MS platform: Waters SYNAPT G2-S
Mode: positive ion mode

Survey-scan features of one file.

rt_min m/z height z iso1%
4.91 218.105 2.7e2 - -
4.91 214.136 2.0e2 - -
4.91 111.085 1.1e2 - -
4.91 184.989 2.0e2 - -
4.91 197.124 1.9e2 - -
4.91 201.883 1.6e2 - -
4.91 174.144 1.4e2 - -
4.91 130.001 1.2e2 - -
4.91 233.079 1.1e2 - -
4.92 140.961 2.3e2 - -
4.92 279.074 1.4e2 - -
4.92 279.864 1.3e2 - -
4.92 179.060 9.7e1 - -
4.92 158.954 8.1e1 - -
4.92 134.935 1.4e2 - -
4.93 172.970 1.4e2 - -
4.93 140.990 1.3e2 - -
4.93 209.978 1.3e2 - -
4.93 168.009 6.6e1 - -
4.94 98.090 1.3e2 - -
4.94 112.961 9.9e1 - -
4.95 138.965 1.6e2 - -
4.95 144.985 1.1e2 - -
4.95 172.126 1.0e2 - -
4.96 284.294 1.4e2 - -
4.96 247.890 1.3e2 - -
4.96 170.091 1.9e2 - -
4.96 214.140 1.6e2 - -
4.96 183.089 1.1e2 - -
4.96 117.928 8.8e1 - -
4.97 171.143 3.2e2 - -
4.97 130.059 2.1e2 - -
4.97 258.883 1.3e2 - -
4.97 91.047 1.0e2 - -
4.97 152.973 9.5e1 - -
4.98 94.958 2.6e2 - -
4.98 114.958 1.9e2 - -
4.98 173.045 1.7e2 - -
4.98 183.110 1.5e2 - -
4.98 246.860 9.2e1 - -
4.98 296.904 7.8e1 - -
4.98 140.996 1.4e2 - -
4.98 187.121 1.2e2 - -
4.98 90.969 1.2e2 - -
5.00 136.915 1.7e2 - -
5.00 135.985 1.4e2 - -
5.00 233.075 1.4e2 - -
5.00 125.100 1.3e2 - -
5.00 282.903 9.4e1 - -
5.00 214.914 3.5e2 - -
5.00 100.924 1.4e2 - -
5.00 156.955 1.1e2 - -
5.01 93.967 1.2e2 - -
5.01 261.126 1.0e2 - -
5.01 130.000 9.2e1 - -
5.01 177.120 6.8e1 - -
5.02 151.917 2.8e2 - -
5.02 126.981 1.8e2 - -
5.02 136.925 1.8e2 - -
5.02 229.139 1.6e2 - -
5.03 195.115 2.3e2 - -
5.03 131.924 1.8e2 - -
5.03 277.126 1.3e2 - -
5.03 131.943 1.0e2 - -
5.03 124.950 8.3e1 - -
5.03 168.008 7.8e1 - -
5.03 78.978 7.2e1 - -
5.04 137.958 2.2e2 - -
5.04 199.175 1.6e2 - -
5.04 158.968 1.1e2 - -
5.04 89.053 9.6e1 - -
5.04 208.940 8.4e1 - -
5.04 138.981 6.5e1 - -
5.05 172.970 2.1e2 - -
5.05 130.959 1.9e2 - -
5.05 170.090 1.8e2 - -
5.05 140.061 1.7e2 - -
5.06 102.006 3.9e2 - -
5.09 122.053 1.4e2 - -
5.09 158.081 1.3e2 - -
5.09 105.026 1.2e2 - -
5.09 222.953 1.0e2 - -
5.09 154.973 9.6e1 - -
5.09 201.882 9.4e1 - -
5.09 96.025 1.8e2 - -
5.09 184.879 1.4e2 - -
5.09 223.899 1.1e2 - -
5.10 172.130 1.8e2 - -
5.10 109.962 1.0e2 - -
5.11 89.063 1.4e2 - -
5.11 157.997 1.2e2 - -
5.11 138.984 1.1e2 - -
5.11 167.911 8.6e1 - -
5.11 192.945 3.2e2 - -
5.11 182.959 2.0e2 - -
5.11 383.261 1.2e2 - -
5.11 236.934 1.0e2 - -
5.12 193.915 9.7e1 - -
5.12 183.107 3.4e2 - -
5.12 141.976 2.4e2 - -
